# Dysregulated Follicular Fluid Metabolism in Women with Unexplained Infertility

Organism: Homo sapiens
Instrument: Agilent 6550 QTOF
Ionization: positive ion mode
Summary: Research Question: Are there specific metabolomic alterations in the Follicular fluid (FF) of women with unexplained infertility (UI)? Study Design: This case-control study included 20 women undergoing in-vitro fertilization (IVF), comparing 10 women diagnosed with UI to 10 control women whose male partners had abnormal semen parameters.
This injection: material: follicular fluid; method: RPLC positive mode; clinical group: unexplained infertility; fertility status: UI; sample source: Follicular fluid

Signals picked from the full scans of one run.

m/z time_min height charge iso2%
371.3155 9.90 4.6e3 - -
489.3519 9.90 4.0e3 - -
986.6539 9.90 4.0e3 - -
493.8319 9.90 3.9e3 - -
424.3650 9.90 3.8e3 - -
349.3174 9.90 3.7e3 - -
398.3583 9.90 3.2e3 - -
487.3354 9.90 2.8e3 - -
485.3191 9.90 2.7e3 - -
656.2481 9.90 2.6e3 - -
658.2459 9.90 2.5e3 - -
324.3238 9.95 1.3e4 - -
469.3858 9.95 1.1e4 1 -
423.3678 9.95 9.7e3 - -
163.0377 9.95 9.4e3 - -
463.3742 9.95 9.3e3 - -
714.3841 9.95 8.2e3 - -
167.0324 9.95 8.1e3 - -
441.3305 9.95 7.0e3 - -
377.3303 9.95 5.1e3 - -
698.3490 9.95 4.9e3 - -
560.3674 9.95 4.9e3 - -
740.3166 9.95 4.8e3 - -
533.3752 9.95 4.3e3 - -
662.2680 9.95 4.1e3 - -
289.2163 9.95 3.9e3 - -
397.2397 9.95 3.9e3 - -
493.3880 9.95 3.8e3 - -
356.3494 9.95 3.4e3 - -
286.2145 9.95 3.0e3 - -
664.2628 9.95 3.0e3 - -
575.0929 9.95 2.9e3 - -
391.3540 10.00 1.2e4 - -
951.5231 10.00 1.2e4 1 -
266.2821 10.00 1.2e4 - -
309.3132 10.00 1.1e4 - -
491.3690 10.00 7.8e3 - -
525.1775 10.00 5.0e3 - -
319.2989 10.00 4.4e3 - -
722.3893 10.00 4.0e3 - -
429.3294 10.00 3.7e3 - -
558.3827 10.00 3.2e3 - -
559.3909 10.00 3.1e3 - -
443.3874 10.06 8.9e3 - -
561.4076 10.06 8.8e3 - -
752.3992 10.06 6.9e3 - -
365.3173 10.06 6.8e3 - -
675.2561 10.06 6.1e3 - -
710.3885 10.06 5.7e3 - -
446.3721 10.06 5.4e3 - -
395.3494 10.06 4.9e3 - -
695.3477 10.06 4.5e3 - -
406.3294 10.06 4.0e3 - -
515.3673 10.06 3.4e3 - -
480.4035 10.06 3.4e3 - -
448.3488 10.06 3.0e3 - -
514.4434 10.10 1.2e4 - -
419.2321 10.10 1.1e4 - -
449.3595 10.10 1.1e4 - -
381.3698 10.10 6.5e3 - -
501.3905 10.10 6.3e3 - -
268.2619 10.10 5.6e3 - -
240.2304 10.10 4.9e3 - -
296.2928 10.10 4.9e3 - -
254.2472 10.10 4.4e3 - -
383.2890 10.10 4.4e3 - -
500.4192 10.10 3.7e3 - -
471.3415 10.10 3.7e3 - -
456.4009 10.16 1.2e4 1 -
313.3270 10.16 1.1e4 - -
574.3821 10.16 1.0e4 - -
812.6258 10.16 9.4e3 1 -
397.3459 10.16 8.4e3 - -
363.1695 10.16 8.3e3 - -
441.3699 10.16 6.7e3 - -
495.4034 10.16 6.1e3 - -
526.4427 10.16 6.0e3 - -
389.3739 10.16 5.5e3 - -
459.3418 10.16 4.3e3 - -
382.3672 10.16 3.9e3 - -
346.3446 10.16 3.7e3 - -
324.2146 10.21 1.3e4 - -
447.3798 10.21 1.2e4 1 -
444.4367 10.21 1.1e4 - -
518.3779 10.21 1.1e4 - -
415.3539 10.21 1.1e4 - -
352.3549 10.21 1.1e4 - -
477.3908 10.21 1.0e4 - -
494.4162 10.21 9.1e3 - -
582.4689 10.21 8.8e3 - -
377.3724 10.21 8.5e3 - -
445.3635 10.21 8.2e3 - -
475.3733 10.21 8.1e3 - -
517.3832 10.21 8.0e3 - -
431.3476 10.21 6.8e3 - -
450.3589 10.21 6.8e3 - -
363.3227 10.21 6.5e3 - -
473.3546 10.21 6.4e3 - -
466.3851 10.21 6.2e3 - -
251.0454 10.21 5.6e3 - -
459.3778 10.21 5.4e3 - -
572.4797 10.21 5.3e3 - -
409.3073 10.21 5.0e3 - -
368.2312 10.25 1.3e4 - -
478.4205 10.25 1.3e4 - -
217.1797 10.25 1.1e4 - -
403.3543 10.25 1.1e4 - -
466.4211 10.25 1.1e4 - -
377.3466 10.25 1.0e4 - -
127.1470 10.25 9.5e3 - -
520.4304 10.25 9.4e3 - -
163.1472 10.25 9.3e3 - -
367.2239 10.25 8.9e3 - -
102.1270 10.25 8.5e3 - -
404.3524 10.25 7.7e3 - -
398.2386 10.25 7.3e3 - -
607.2488 10.25 6.3e3 - -
543.3974 10.25 6.3e3 - -
508.4349 10.25 6.0e3 - -
181.1576 10.25 5.8e3 - -
504.4338 10.25 5.4e3 - -
467.3771 10.25 5.0e3 - -
528.4561 10.25 5.0e3 - -
109.0644 10.25 4.5e3 - -
541.3831 10.25 4.3e3 - -
443.3476 10.25 4.3e3 - -
412.3751 10.25 4.3e3 - -
407.2671 10.25 4.2e3 - -
547.4327 10.31 1.3e4 - -
478.3872 10.31 1.2e4 - -
654.5258 10.31 1.1e4 1 -
498.4470 10.31 1.1e4 - -
554.4752 10.31 9.9e3 - -
393.3547 10.31 9.0e3 - -
274.2721 10.31 8.6e3 - -
449.3939 10.31 8.0e3 - -
487.4103 10.31 7.9e3 - -
652.5078 10.31 7.8e3 - -
608.4791 10.31 7.5e3 - -
205.0847 10.31 7.0e3 - -
529.4197 10.31 6.9e3 - -
389.3382 10.31 6.9e3 - -
461.3578 10.31 6.8e3 - -
497.4272 10.31 6.8e3 - -
433.3975 10.31 6.7e3 - -
470.2553 10.31 6.7e3 - -
275.1623 10.31 6.5e3 - -
457.3619 10.31 5.9e3 - -
556.4865 10.31 5.8e3 - -
387.1787 10.31 5.8e3 - -
461.3924 10.31 5.6e3 - -
207.1729 10.31 5.3e3 - -
479.4021 10.31 5.2e3 - -
145.1002 10.31 4.7e3 - -
399.3544 10.31 4.1e3 - -
407.3012 10.31 3.9e3 - -
223.1676 10.36 1.3e4 - -
313.2719 10.36 1.2e4 - -
277.2141 10.36 1.1e4 - -
548.4572 10.36 1.1e4 - -
645.4919 10.36 9.5e3 1 -
271.1425 10.36 8.8e3 - -
611.4959 10.36 8.6e3 - -
574.4953 10.36 8.1e3 - -
635.4602 10.36 7.9e3 - -
161.1313 10.36 7.6e3 - -
295.2245 10.36 7.4e3 - -
634.4988 10.36 7.4e3 - -
123.1159 10.36 6.9e3 - -
571.4303 10.36 6.8e3 - -
684.5574 10.36 6.8e3 - -
133.1003 10.36 6.7e3 - -
415.2093 10.36 6.6e3 - -
121.1004 10.36 6.4e3 - -
728.5819 10.36 6.3e3 - -
433.3281 10.36 6.3e3 - -
555.4364 10.36 6.2e3 - -
128.0613 10.36 6.2e3 - -
613.4382 10.36 6.1e3 - -
189.1624 10.36 6.0e3 - -
294.1583 10.36 6.0e3 - -
587.4250 10.36 5.5e3 - -
191.1782 10.36 5.5e3 - -
249.1831 10.36 5.2e3 - -
177.1628 10.36 4.6e3 - -
143.0007 10.36 4.4e3 - -
117.0693 10.36 4.0e3 - -
253.2509 10.41 1.3e4 - -
109.1007 10.41 1.1e4 - -
488.3931 10.41 1.1e4 1 -
115.0537 10.41 1.1e4 - -
550.4738 10.41 1.0e4 - -
119.0853 10.41 9.4e3 - -
616.4688 10.41 9.2e3 - -
382.4008 10.41 7.5e3 - -
135.1160 10.41 7.0e3 - -
772.6065 10.41 6.7e3 - -
147.1160 10.41 6.6e3 - -
149.1313 10.41 6.5e3 - -
247.2403 10.41 6.2e3 - -
261.2192 10.41 6.0e3 - -
486.4445 10.41 6.0e3 - -
494.4518 10.41 5.3e3 - -
175.1469 10.41 5.2e3 - -
493.3468 10.41 5.2e3 - -
601.5158 10.41 5.1e3 - -
131.0844 10.41 4.8e3 - -
137.1317 10.41 4.8e3 - -
485.3927 10.41 4.7e3 - -
526.4760 10.41 4.5e3 - -
243.2089 10.41 4.5e3 - -
123.0797 10.41 4.3e3 - -
451.4099 10.41 4.3e3 - -
463.4076 10.41 4.2e3 - -
487.4464 10.41 4.1e3 - -
416.3622 10.46 1.3e4 - -
597.4444 10.46 1.3e4 1 -
582.5000 10.46 1.1e4 - -
606.5030 10.46 9.8e3 - -
395.3647 10.46 9.7e3 - -
716.5587 10.46 9.3e3 - -
860.6031 10.46 8.9e3 - -
515.4434 10.46 8.7e3 - -
396.4169 10.46 8.4e3 - -
882.5863 10.46 8.3e3 - -
588.4397 10.46 8.0e3 - -
860.6590 10.46 7.7e3 - -
816.6334 10.46 6.7e3 - -
255.2300 10.46 6.6e3 - -
499.4486 10.46 5.5e3 - -
219.2094 10.46 5.1e3 - -
626.4442 10.46 5.1e3 - -
469.3259 10.46 5.0e3 - -
706.4996 10.46 4.8e3 - -
553.4788 10.50 1.1e4 - -
517.4553 10.50 1.0e4 - -
584.5184 10.50 1.0e4 - -
608.5182 10.50 1.0e4 - -
551.3256 10.50 8.2e3 - -
596.3834 10.50 8.2e3 - -
907.6762 10.50 6.8e3 - -
696.5708 10.50 6.4e3 - -
904.6849 10.50 5.7e3 - -
668.5641 10.50 5.0e3 - -
469.3591 10.50 5.0e3 - -
237.2198 10.50 5.0e3 - -
530.2302 10.50 4.9e3 - -
948.7107 10.50 4.8e3 - -
411.4307 10.50 4.4e3 - -
273.2430 10.50 4.3e3 - -
722.5475 10.55 1.3e4 - -
518.4883 10.55 1.3e4 - -
368.3852 10.55 1.0e4 - -
670.4711 10.55 1.0e4 1 -
695.5054 10.55 1.0e4 1 -
470.3798 10.55 7.1e3 - -
536.4978 10.55 6.8e3 - -
536.4664 10.55 6.7e3 - -
698.5825 10.55 6.7e3 - -
504.4737 10.55 5.7e3 - -
519.4851 10.55 5.2e3 - -
410.4323 10.60 9.4e3 - -
583.4108 10.60 9.0e3 - -
264.2665 10.60 9.0e3 - -
818.5511 10.60 7.4e3 - -
680.5685 10.60 6.2e3 - -
612.4319 10.60 5.2e3 - -
554.3950 10.60 5.1e3 - -
424.4478 10.65 1.1e4 - -
509.5000 10.65 9.8e3 - -
502.4910 10.65 7.3e3 - -
603.3936 10.65 6.0e3 - -
547.3968 10.65 5.1e3 - -
664.5340 10.65 4.3e3 - -
791.5541 10.65 4.1e3 - -
629.4604 10.65 4.1e3 - -
508.3716 10.65 3.1e3 - -
711.5368 10.70 1.3e4 1 -
658.5921 10.70 1.2e4 1 -
227.1990 10.70 1.0e4 - -
814.5538 10.70 9.1e3 1 -
678.4991 10.70 8.5e3 1 -
796.6071 10.70 8.4e3 1 -
565.4006 10.70 8.1e3 - -
540.5319 10.70 6.9e3 - -
438.4631 10.70 6.8e3 - -
788.5380 10.70 6.7e3 - -
840.6339 10.70 6.2e3 1 -
816.5665 10.70 5.6e3 - -
631.4908 10.70 4.5e3 - -
684.6036 10.70 3.8e3 - -
812.5411 10.70 3.6e3 - -
609.5518 10.70 3.3e3 - -
651.4749 10.70 3.2e3 - -
772.5442 10.76 1.3e4 1 -
721.5763 10.76 1.2e4 - -
281.2934 10.76 8.6e3 - -
796.5434 10.76 7.1e3 1 -
634.4763 10.76 6.0e3 1 -
124.9992 10.76 5.3e3 - -
838.5552 10.76 5.1e3 - -
822.5579 10.76 5.0e3 - -
840.5672 10.76 3.3e3 - -
723.0444 10.76 3.2e3 - -
685.5594 10.80 1.1e4 1 -
466.4942 10.80 8.7e3 1 -
800.5732 10.80 6.6e3 1 58
747.5747 10.80 6.0e3 - -
753.5816 10.80 5.9e3 - -
803.6562 10.80 3.3e3 1 -
801.6399 10.80 2.6e3 - -
371.2624 10.80 2.6e3 - -
707.5372 10.85 1.3e4 - -
599.4989 10.85 1.0e4 1 -
700.5250 10.85 9.5e3 - -
610.6193 10.85 7.3e3 - -
540.4918 10.85 4.7e3 - -
623.4990 10.85 4.1e3 - -
779.5932 10.85 4.0e3 - -
803.5957 10.85 3.3e3 - -
826.5884 10.85 2.8e3 - -
551.3254 10.85 2.6e3 - -
738.5360 10.85 2.4e3 - -
583.5037 10.85 2.0e3 - -
364.2594 10.85 1.8e3 - -
410.4686 10.85 1.7e3 - -
722.5258 10.90 1.1e4 - -
607.3868 10.90 1.1e4 1 -
575.4988 10.90 9.5e3 - -
601.5133 10.90 6.4e3 - -
755.5963 10.90 6.4e3 - -
442.3505 10.90 4.9e3 - -
828.5467 10.90 4.9e3 1 -
805.6103 10.90 4.6e3 - -
694.4916 10.90 4.5e3 - -
625.5146 10.90 4.1e3 - -
854.5646 10.90 3.2e3 1 -
827.6570 10.90 2.3e3 - -
506.5246 10.90 1.3e3 - -
638.5643 10.90 1.2e3 - -
577.5134 10.96 4.8e3 1 -
494.5255 10.96 4.5e3 1 -
972.7224 10.96 2.1e3 1 -
313.2712 10.96 1.7e3 - -
628.5951 10.96 1.2e3 - -
604.5959 10.96 8.2e2 - -
627.5300 11.03 1.3e4 1 14
603.5301 11.03 6.3e3 - -
792.6608 11.03 2.9e3 1 -
281.2243 11.03 2.1e3 - -
630.6130 11.03 1.7e3 - -
593.5935 11.03 1.6e3 - -
339.2867 11.03 1.4e3 - -
398.7597 11.03 1.1e3 - -
299.2350 11.10 4.3e3 1 -
438.5001 11.10 3.6e3 1 -
407.3825 11.10 3.1e3 - -
887.5588 11.10 1.9e3 1 28
932.6161 11.10 7.1e2 - -
534.5548 11.10 6.1e2 - -
648.6229 11.10 5.0e2 - -
790.5687 11.22 7.5e3 1 -
536.5724 11.22 7.3e3 1 9
480.5460 11.22 3.4e3 1 -
631.6121 11.22 8.5e2 - -
791.0491 11.22 3.3e2 - -
816.5828 11.27 2.4e3 1 -
316.3086 11.27 4.5e2 - -
101.0949 11.27 4.4e2 - -
773.5854 11.33 1.3e4 - -
476.4783 11.33 1.4e3 1 -
869.8103 11.33 6.8e2 - -
514.5309 11.33 4.9e2 - -
882.6034 11.33 2.9e2 - -
818.6001 11.39 1.1e4 1 -
508.5768 11.39 4.1e3 1 -
859.5971 11.39 1.1e3 - -
520.5770 11.39 1.0e3 - -
606.5484 11.39 6.5e2 - -
630.5476 11.39 6.3e2 - -
500.5144 11.39 5.2e2 - -
719.5734 11.46 4.4e3 - -
856.5760 11.46 1.8e3 1 -
506.3559 11.46 5.2e2 - -
933.6183 11.46 3.7e2 - -
775.6027 11.51 8.6e3 - -
504.5098 11.51 6.2e3 1 -
860.6098 11.51 5.7e3 1 -
522.5577 11.51 4.1e3 1 -
897.8427 11.51 2.8e3 - -
381.3124 11.51 2.0e3 - -
844.6155 11.51 1.8e3 1 -
518.5264 11.51 1.1e3 - -
663.5659 11.51 7.7e2 - -
369.4259 11.51 6.4e2 - -
661.5491 11.51 6.2e2 - -
536.6063 11.57 2.5e3 - -
858.5935 11.57 2.4e3 - -
491.5137 11.57 1.3e3 - -
830.6002 11.57 1.2e3 - -
